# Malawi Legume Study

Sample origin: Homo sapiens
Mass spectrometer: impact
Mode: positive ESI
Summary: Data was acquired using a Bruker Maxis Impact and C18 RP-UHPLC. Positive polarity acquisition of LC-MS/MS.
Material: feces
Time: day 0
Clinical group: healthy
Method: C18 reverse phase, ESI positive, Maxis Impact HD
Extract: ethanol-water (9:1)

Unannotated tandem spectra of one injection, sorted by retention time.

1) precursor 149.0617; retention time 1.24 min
149.060; 100 | 105.035; 20 | 122.021; 11 | 136.021; 10 | 137.038; 10 | 97.006; 8 | 103.996; 8 | 131.027; 8 | 133.009; 8 | 137.983; 8 | 146.972; 7 | 132.007; 7 | 130.088; 6

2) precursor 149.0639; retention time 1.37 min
149.061; 100 | 105.033; 27 | 124.037; 11 | 130.008; 7 | 130.088; 7 | 130.070; 6 | 122.018; 6 | 74.949; 5

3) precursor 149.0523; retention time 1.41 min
105.033; 100 | 146.010; 31 | 145.037; 26 | 122.019; 22 | 104.990; 20 | 105.013; 20 | 123.089; 20 | 132.005; 20 | 78.994; 17

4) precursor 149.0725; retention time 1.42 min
105.032; 100 | 130.015; 93 | 87.042; 73 | 77.035; 58 | 123.091; 58 | 130.963; 50

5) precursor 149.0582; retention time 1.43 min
149.059; 100 | 132.003; 11 | 107.025; 7 | 97.013; 6 | 105.036; 5 | 104.007; 5 | 125.023; 4 | 105.959; 4 | 130.086; 3

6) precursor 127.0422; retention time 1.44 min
127.039; 100 | 84.959; 44 | 102.969; 6 | 124.032; 4 | 105.021; 4 | 104.973; 4 | 82.074; 4 | 109.029; 3 | 116.971; 3 | 120.979; 3

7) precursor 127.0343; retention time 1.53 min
84.959; 100 | 125.023; 26 | 85.055; 19 | 109.066; 15 | 83.968; 11

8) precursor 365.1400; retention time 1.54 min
365.135; 100 | 325.119; 15 | 263.072; 12 | 341.227; 10 | 340.048; 10 | 154.065; 9 | 299.957; 9 | 303.027; 9 | 343.104; 9 | 219.012; 8 | 300.006; 8 | 245.134; 8 | 348.350; 8 | 204.009; 7 | 198.924; 7 | 217.992; 7 | 265.062; 7 | 274.921; 7 | 294.968; 7 | 252.857; 6 | 255.015; 6 | 194.987; 6

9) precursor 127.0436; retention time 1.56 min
127.040; 100 | 84.960; 28 | 108.042; 10 | 109.044; 7 | 84.041; 7 | 109.023; 6 | 109.068; 4

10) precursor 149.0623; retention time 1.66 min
149.060; 100 | 105.033; 19 | 134.022; 9 | 122.019; 8 | 88.982; 8 | 132.104; 7 | 133.014; 7 | 130.060; 5 | 97.990; 5

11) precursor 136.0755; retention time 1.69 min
136.074; 100 | 105.032; 17 | 134.021; 9 | 107.050; 5

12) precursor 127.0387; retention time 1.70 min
127.039; 100 | 84.960; 15 | 102.971; 8 | 110.023; 5 | 108.048; 5 | 120.980; 5 | 110.059; 4

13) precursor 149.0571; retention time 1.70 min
149.060; 100 | 105.034; 32 | 84.959; 14 | 143.037; 12 | 97.993; 9 | 125.005; 9 | 130.088; 6 | 132.005; 5

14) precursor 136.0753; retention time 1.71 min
136.078; 100 | 105.038; 12 | 133.978; 10 | 124.035; 10 | 126.033; 10 | 77.037; 9

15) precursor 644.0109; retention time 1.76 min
644.005; 100 | 479.134; 12 | 504.611; 11 | 313.962; 10 | 522.972; 10 | 275.974; 9 | 333.178; 8 | 394.477; 8 | 494.841; 8 | 367.444; 8 | 494.923; 8 | 587.541; 8 | 263.938; 7 | 529.504; 7 | 304.884; 7 | 495.443; 7 | 596.563; 7 | 641.995; 7 | 175.044; 6 | 270.868; 6 | 337.096; 6 | 522.279; 6

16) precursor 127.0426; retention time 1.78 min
127.039; 100 | 84.958; 16 | 116.008; 3 | 120.978; 3

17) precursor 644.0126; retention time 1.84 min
644.014; 100 | 520.448; 14 | 459.542; 9 | 479.483; 9 | 555.777; 8 | 255.081; 8 | 553.167; 8 | 573.218; 8 | 497.989; 7 | 622.019; 7 | 513.833; 7 | 272.957; 6 | 440.505; 6 | 525.957; 6 | 641.332; 6 | 135.001; 6 | 405.273; 6 | 545.959; 6 | 556.491; 6 | 299.860; 5 | 288.141; 5 | 559.001; 5

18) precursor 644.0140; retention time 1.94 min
644.012; 100 | 422.799; 13 | 499.009; 11 | 468.922; 9 | 616.100; 9 | 446.474; 7 | 436.919; 7 | 536.979; 7 | 540.004; 7 | 261.927; 6 | 559.155; 6 | 262.970; 6 | 312.040; 6 | 506.840; 6 | 489.373; 5 | 433.023; 5 | 505.706; 5 | 542.047; 5 | 409.930; 5 | 440.886; 5 | 455.034; 5 | 482.005; 5

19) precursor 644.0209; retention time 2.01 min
394.004; 100 | 409.868; 81 | 622.029; 77 | 434.910; 68 | 408.024; 64 | 83.019; 62 | 439.948; 62 | 440.951; 62 | 450.097; 57 | 574.831; 57 | 359.054; 55 | 551.559; 55 | 581.890; 55 | 243.948; 53 | 547.983; 53 | 201.006; 51 | 456.157; 51 | 535.320; 51 | 293.909; 49 | 321.225; 49 | 534.859; 49 | 471.026; 47

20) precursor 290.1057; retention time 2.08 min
290.110; 100 | 242.100; 13 | 152.116; 12 | 243.108; 11 | 205.018; 10 | 135.026; 10 | 239.985; 9 | 244.102; 9 | 141.000; 8 | 242.065; 8 | 261.038; 8 | 124.075; 8 | 127.019; 8 | 197.005; 8 | 162.050; 7 | 89.056; 7 | 84.081; 7 | 227.940; 7 | 248.087; 7 | 204.850; 6 | 247.168; 6 | 86.095; 6

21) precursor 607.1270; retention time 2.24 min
337.103; 100 | 338.114; 23 | 302.125; 14 | 501.784; 13 | 215.064; 11 | 462.003; 11 | 231.079; 10 | 351.433; 10 | 284.021; 10 | 474.563; 10 | 481.969; 9 | 540.195; 9 | 429.423; 9 | 542.572; 9 | 339.102; 8 | 386.667; 8 | 208.028; 8 | 605.290; 8 | 179.901; 8 | 559.948; 8 | 604.415; 8 | 311.929; 7

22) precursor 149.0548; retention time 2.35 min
132.004; 100 | 147.046; 86 | 105.032; 84 | 122.015; 73 | 111.029; 67 | 139.015; 65 | 130.968; 55 | 132.082; 47 | 137.975; 45 | 114.880; 39

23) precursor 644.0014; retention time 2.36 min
644.008; 100 | 640.993; 11 | 483.847; 11 | 288.845; 7 | 439.993; 7 | 248.917; 7 | 537.889; 6 | 333.133; 6 | 394.155; 6 | 397.414; 6 | 301.032; 6 | 444.966; 6 | 463.245; 6 | 531.074; 6 | 609.688; 6 | 640.892; 5 | 386.165; 5 | 494.981; 5 | 621.502; 5 | 171.102; 5 | 416.367; 5 | 573.346; 5

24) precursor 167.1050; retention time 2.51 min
167.103; 100 | 84.959; 55 | 143.998; 43 | 124.087; 39 | 151.105; 11 | 125.986; 10 | 87.044; 10 | 154.043; 9 | 162.005; 9 | 124.067; 8 | 165.025; 8 | 148.977; 7 | 102.975; 6 | 135.984; 6 | 120.958; 5 | 102.963; 5 | 142.974; 5

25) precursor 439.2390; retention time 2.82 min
292.203; 100 | 147.045; 75 | 439.243; 75 | 203.122; 26 | 274.189; 26 | 275.177; 23 | 317.208; 20 | 318.169; 19 | 322.175; 18 | 245.041; 17 | 391.122; 17 | 311.257; 16 | 266.034; 15 | 288.914; 15 | 421.219; 15 | 197.004; 15 | 219.120; 15 | 177.008; 14 | 245.122; 14 | 257.005; 14 | 317.160; 14 | 184.988; 14

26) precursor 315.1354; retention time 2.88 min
149.061; 100 | 105.034; 17 | 150.066; 15 | 313.166; 7 | 228.052; 7 | 257.964; 5 | 222.081; 5 | 260.949; 5 | 133.065; 5 | 281.984; 5 | 303.067; 5 | 172.087; 5 | 179.141; 4 | 259.094; 4 | 299.256; 4 | 93.052; 3

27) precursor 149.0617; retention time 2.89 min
149.059; 100 | 105.036; 16 | 105.962; 13 | 147.052; 10 | 102.095; 9 | 126.030; 9 | 119.995; 8 | 89.054; 7 | 120.985; 6 | 107.064; 6 | 74.974; 6 | 122.022; 5

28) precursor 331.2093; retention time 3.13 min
331.210; 100 | 149.061; 47 | 329.197; 29 | 170.185; 9 | 234.037; 7 | 204.907; 7 | 261.051; 7 | 198.947; 6 | 270.278; 6 | 128.070; 6 | 296.934; 6 | 329.157; 6 | 159.030; 5 | 183.119; 5 | 297.065; 5 | 119.048; 5 | 235.112; 4 | 227.065; 4 | 246.969; 4 | 173.129; 4

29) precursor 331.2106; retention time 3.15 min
331.209; 100 | 149.061; 42 | 329.196; 20 | 209.015; 5 | 149.020; 5 | 187.125; 5 | 281.084; 4 | 126.102; 4 | 193.042; 4 | 150.064; 3 | 270.074; 3 | 312.147; 3 | 232.993; 3 | 301.078; 3 | 188.075; 3 | 268.953; 3 | 286.975; 3 | 299.999; 3 | 301.204; 3 | 242.931; 3 | 263.077; 3 | 136.062; 3

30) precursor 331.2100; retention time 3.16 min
331.210; 100 | 149.061; 24 | 329.187; 12 | 150.065; 3 | 298.187; 3 | 232.956; 2 | 285.968; 2 | 294.128; 2 | 87.049; 2 | 99.060; 2 | 311.006; 2 | 150.045; 2 | 198.079; 2 | 253.721; 2 | 159.055; 2 | 233.891; 2 | 175.950; 1 | 255.194; 1 | 308.970; 1 | 318.082; 1 | 123.055; 1 | 239.986; 1

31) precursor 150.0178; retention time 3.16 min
108.059; 100 | 119.017; 65 | 132.055; 49 | 135.995; 49

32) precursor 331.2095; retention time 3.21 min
331.208; 100 | 149.062; 55 | 301.125; 9 | 227.094; 6 | 213.122; 5 | 250.955; 5 | 159.971; 5 | 87.045; 4 | 253.817; 4 | 105.034; 4 | 240.082; 4 | 106.035; 4 | 138.957; 4 | 150.067; 4 | 158.011; 4 | 252.055; 4 | 169.086; 4 | 193.042; 4 | 242.920; 4 | 266.086; 4 | 98.971; 3 | 260.926; 3

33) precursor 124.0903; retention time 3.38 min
124.087; 100 | 107.072; 7 | 84.959; 5 | 99.049; 4 | 84.045; 3 | 113.965; 3

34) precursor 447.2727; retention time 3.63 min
447.272; 100 | 353.243; 7 | 366.924; 7 | 132.094; 7 | 354.130; 6 | 440.898; 6 | 411.294; 6 | 445.274; 6 | 136.088; 5 | 363.138; 5 | 430.713; 5 | 213.157; 5 | 337.106; 5 | 433.134; 5 | 262.954; 5 | 444.261; 5 | 327.146; 5 | 378.190; 5 | 147.116; 4 | 380.671; 4 | 387.977; 4 | 391.359; 4

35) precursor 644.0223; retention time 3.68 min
641.020; 100 | 641.722; 98 | 571.563; 81 | 641.884; 81 | 442.945; 78 | 497.131; 78 | 279.178; 73 | 544.971; 71 | 339.104; 68 | 513.187; 66 | 177.016; 63 | 210.140; 63 | 531.385; 63 | 283.111; 61 | 84.053; 56 | 299.141; 56 | 486.259; 56 | 536.469; 56 | 588.457; 56 | 642.167; 56 | 245.127; 54 | 348.886; 54

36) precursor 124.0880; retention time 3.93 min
124.085; 100 | 78.997; 5

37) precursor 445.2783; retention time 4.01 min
445.277; 100 | 443.278; 16 | 385.040; 12 | 341.226; 11 | 286.829; 9 | 375.100; 9 | 269.146; 9 | 361.021; 9 | 442.256; 9 | 382.413; 8 | 187.049; 8 | 206.039; 8 | 357.119; 8 | 426.258; 8 | 402.209; 7 | 443.198; 7 | 443.332; 7 | 355.992; 7 | 252.882; 7 | 118.003; 6 | 239.164; 6 | 138.052; 6

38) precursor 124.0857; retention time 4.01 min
124.087; 100 | 83.046; 9 | 109.032; 7 | 96.049; 5

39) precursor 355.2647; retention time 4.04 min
355.267; 100 | 107.087; 14 | 247.172; 14 | 195.140; 12 | 121.101; 12 | 159.116; 11 | 85.025; 9 | 99.995; 8 | 303.204; 8 | 161.134; 7 | 272.037; 7 | 353.178; 7 | 259.176; 7 | 79.053; 7 | 180.149; 7 | 207.134; 6 | 89.063; 6 | 225.102; 6 | 185.984; 6 | 85.064; 6 | 291.938; 6 | 295.144; 6

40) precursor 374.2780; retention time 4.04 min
355.265; 100 | 337.248; 28 | 159.116; 25 | 355.219; 21 | 356.104; 16 | 131.086; 15 | 291.208; 14 | 340.009; 14 | 356.262; 13 | 185.138; 12 | 261.175; 12 | 148.119; 11 | 184.130; 11 | 145.103; 10 | 254.173; 10 | 177.167; 10 | 179.076; 10 | 274.911; 10 | 312.125; 10 | 107.084; 10 | 189.077; 10 | 355.060; 9

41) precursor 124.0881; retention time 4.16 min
124.086; 100 | 90.949; 9 | 84.963; 8 | 109.026; 8 | 107.054; 4

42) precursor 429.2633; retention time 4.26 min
429.265; 100 | 179.972; 9 | 349.047; 8 | 129.107; 7 | 174.035; 7 | 257.085; 7 | 212.925; 6 | 427.207; 6 | 322.724; 5 | 125.058; 5 | 137.067; 5 | 187.107; 5 | 213.933; 5 | 405.120; 5 | 309.049; 5 | 426.287; 5 | 211.050; 4 | 230.057; 4 | 288.934; 4 | 325.131; 4 | 363.048; 4 | 180.024; 4

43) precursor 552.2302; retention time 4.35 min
529.215; 100 | 431.248; 35 | 395.227; 33 | 413.236; 27 | 530.222; 26 | 511.198; 26 | 493.193; 19 | 414.238; 15 | 512.210; 12 | 531.189; 11 | 432.255; 11 | 269.113; 9 | 530.025; 9 | 472.349; 8 | 377.690; 8 | 396.759; 8 | 429.240; 8 | 84.083; 8 | 365.361; 8 | 399.328; 8 | 228.187; 7 | 95.090; 7

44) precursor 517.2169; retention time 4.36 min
142.940; 100 | 517.219; 37 | 140.069; 13 | 288.206; 12 | 401.122; 12 | 417.231; 11 | 420.295; 11 | 335.974; 11 | 83.085; 10 | 292.234; 10 | 454.932; 10 | 379.302; 10 | 384.432; 10 | 162.111; 9 | 501.250; 9 | 140.050; 9 | 444.403; 9 | 185.037; 8 | 477.064; 8 | 483.054; 8 | 190.094; 8 | 264.980; 8

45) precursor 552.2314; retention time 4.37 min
529.219; 100 | 395.227; 35 | 413.237; 33 | 530.216; 22 | 511.200; 21 | 493.193; 20 | 431.249; 19 | 512.209; 15 | 147.118; 12 | 494.205; 11 | 531.211; 10 | 414.217; 10 | 529.167; 10 | 414.238; 8 | 280.019; 7 | 136.923; 6 | 173.136; 6 | 396.226; 6 | 454.309; 6 | 123.083; 5 | 495.184; 5 | 202.181; 5

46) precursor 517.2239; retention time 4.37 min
142.940; 100 | 517.219; 46 | 160.949; 15 | 452.741; 13 | 357.283; 10 | 454.540; 9 | 157.989; 9 | 338.101; 9 | 169.101; 8 | 397.280; 8 | 86.092; 7 | 105.073; 7 | 177.162; 7 | 432.284; 7 | 249.128; 7 | 286.159; 7 | 134.011; 7 | 139.073; 7 | 83.078; 6 | 252.871; 6 | 264.074; 6 | 398.918; 6

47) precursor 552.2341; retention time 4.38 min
529.217; 100 | 413.238; 57 | 511.206; 46 | 530.219; 34 | 493.194; 31 | 431.248; 29 | 395.228; 17 | 531.228; 15 | 396.236; 10 | 414.233; 9 | 449.260; 9 | 494.197; 9 | 432.242; 9 | 512.206; 9 | 415.249; 8 | 349.068; 7 | 511.144; 6 | 529.133; 6 | 532.199; 5 | 547.219; 5 | 500.215; 5 | 513.220; 5

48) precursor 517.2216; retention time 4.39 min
142.938; 100 | 517.223; 47 | 144.941; 11 | 160.954; 10 | 337.117; 9 | 435.272; 8 | 398.145; 7 | 395.429; 6 | 469.744; 6 | 104.047; 6 | 397.279; 6 | 318.897; 6 | 449.099; 6 | 161.132; 6 | 358.287; 5 | 349.124; 5 | 421.039; 5 | 445.028; 5 | 281.185; 5 | 413.986; 5 | 483.218; 5 | 117.037; 5

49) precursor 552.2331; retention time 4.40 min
529.218; 100 | 511.206; 36 | 413.241; 34 | 493.196; 28 | 512.207; 25 | 431.245; 25 | 395.230; 21 | 530.215; 16 | 414.242; 12 | 396.236; 12 | 531.220; 7 | 205.052; 7 | 337.118; 6 | 273.001; 5 | 494.197; 4 | 124.077; 4 | 161.132; 4 | 219.076; 4 | 305.138; 4 | 177.133; 4 | 315.122; 4 | 531.174; 4

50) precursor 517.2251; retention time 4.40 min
142.938; 100 | 517.221; 39 | 515.288; 12 | 149.010; 11 | 425.285; 11 | 292.060; 10 | 421.269; 10 | 483.276; 10 | 386.855; 10 | 217.113; 9 | 123.047; 9 | 144.062; 9 | 280.053; 9 | 442.896; 8 | 206.133; 8 | 357.283; 8 | 143.943; 8 | 299.146; 8 | 437.013; 8 | 93.024; 7 | 95.046; 7 | 243.186; 7

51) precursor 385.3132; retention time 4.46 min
385.315; 100 | 367.305; 29 | 349.296; 26 | 253.197; 16 | 161.136; 12 | 358.719; 12 | 287.224; 11 | 131.094; 10 | 255.217; 10 | 273.210; 10 | 135.081; 10 | 183.111; 9 | 214.174; 9 | 353.081; 9 | 135.119; 9 | 229.199; 9 | 297.224; 8 | 119.086; 8 | 324.278; 8 | 159.122; 8 | 163.152; 8 | 276.204; 8

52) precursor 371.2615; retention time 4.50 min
371.260; 100 | 355.271; 20 | 223.136; 19 | 353.251; 18 | 131.089; 14 | 121.105; 13 | 335.243; 12 | 160.121; 10 | 339.003; 10 | 213.166; 9 | 119.093; 9 | 248.046; 9 | 343.046; 9 | 354.251; 9 | 238.096; 8 | 259.162; 8 | 369.673; 8 | 175.115; 7 | 241.204; 7 | 330.121; 7 | 330.255; 7 | 254.180; 7

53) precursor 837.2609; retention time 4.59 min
431.277; 100 | 837.257; 42 | 355.267; 23 | 432.281; 18 | 373.277; 17 | 817.570; 15 | 426.322; 14 | 356.268; 14 | 427.325; 10 | 433.287; 8 | 449.290; 7 | 450.312; 6 | 411.213; 6 | 567.193; 6 | 194.885; 6 | 811.367; 6 | 691.097; 6 | 217.139; 6 | 337.269; 6 | 601.180; 6 | 361.226; 5 | 431.200; 5

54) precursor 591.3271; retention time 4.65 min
180.103; 100 | 343.166; 54 | 301.156; 43 | 303.173; 37 | 468.253; 35 | 344.174; 34 | 591.319; 21 | 589.313; 19 | 466.235; 17 | 181.105; 16 | 302.159; 13 | 164.070; 13 | 121.093; 11 | 469.246; 11 | 467.239; 10 | 304.171; 10 | 124.078; 9 | 464.204; 8 | 284.155; 7 | 180.131; 7 | 343.084; 7 | 122.054; 7

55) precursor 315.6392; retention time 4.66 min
149.062; 100 | 105.035; 12 | 124.076; 11 | 180.101; 10 | 303.171; 10 | 254.074; 10 | 289.036; 10 | 237.041; 9 | 290.901; 9 | 102.091; 8 | 135.117; 8 | 249.018; 8 | 110.088; 8 | 185.048; 8 | 155.143; 8 | 254.990; 8 | 222.057; 8 | 271.033; 8 | 122.062; 7 | 190.081; 7 | 113.066; 7 | 157.015; 7

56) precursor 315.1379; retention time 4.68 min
149.062; 100 | 105.035; 16 | 180.101; 15 | 178.056; 12 | 240.064; 10 | 122.087; 9 | 280.242; 9 | 151.008; 8 | 302.159; 8 | 313.191; 8 | 131.963; 7 | 150.063; 7 | 223.048; 7 | 224.060; 7 | 313.244; 7 | 151.063; 7 | 193.103; 7 | 197.027; 7 | 259.140; 7 | 292.007; 7 | 95.052; 6 | 180.080; 6

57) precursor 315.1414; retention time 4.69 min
149.062; 100 | 180.106; 21 | 150.063; 11 | 181.107; 10 | 124.080; 9 | 250.945; 8 | 240.058; 7 | 219.974; 7 | 301.156; 7 | 312.955; 7 | 237.148; 7 | 162.054; 6 | 257.186; 6 | 306.176; 6 | 303.180; 5 | 198.082; 5 | 153.093; 5 | 122.088; 4 | 149.098; 4 | 169.088; 4 | 166.088; 4 | 230.244; 4

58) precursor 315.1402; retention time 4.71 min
149.061; 100 | 180.107; 32 | 85.031; 30 | 166.090; 12 | 232.015; 12 | 301.155; 11 | 266.200; 10 | 250.941; 9 | 304.183; 9 | 139.077; 9 | 155.083; 8 | 275.987; 8 | 89.094; 8 | 229.937; 8 | 204.036; 7 | 232.893; 7 | 106.036; 7 | 240.057; 7 | 228.043; 7 | 246.150; 7 | 129.075; 6 | 179.034; 6

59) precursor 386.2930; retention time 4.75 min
386.295; 100 | 85.030; 20 | 165.164; 15 | 313.222; 10 | 315.180; 10 | 255.206; 9 | 367.123; 9 | 264.798; 8 | 198.036; 8 | 321.015; 8 | 340.240; 8 | 353.020; 8 | 102.025; 8 | 280.036; 8 | 324.695; 8 | 353.278; 8 | 99.079; 7 | 183.034; 7 | 349.206; 7 | 95.087; 7 | 291.068; 7 | 83.073; 7

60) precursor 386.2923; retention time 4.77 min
386.294; 100 | 183.179; 12 | 165.164; 10 | 109.107; 9 | 284.944; 9 | 81.070; 9 | 327.240; 9 | 135.120; 7 | 124.119; 7 | 133.067; 7 | 269.117; 7 | 215.109; 6 | 241.079; 6 | 384.664; 6 | 274.927; 6 | 134.012; 6 | 305.035; 6 | 362.223; 6 | 263.055; 5 | 304.144; 5 | 316.961; 5 | 334.877; 5
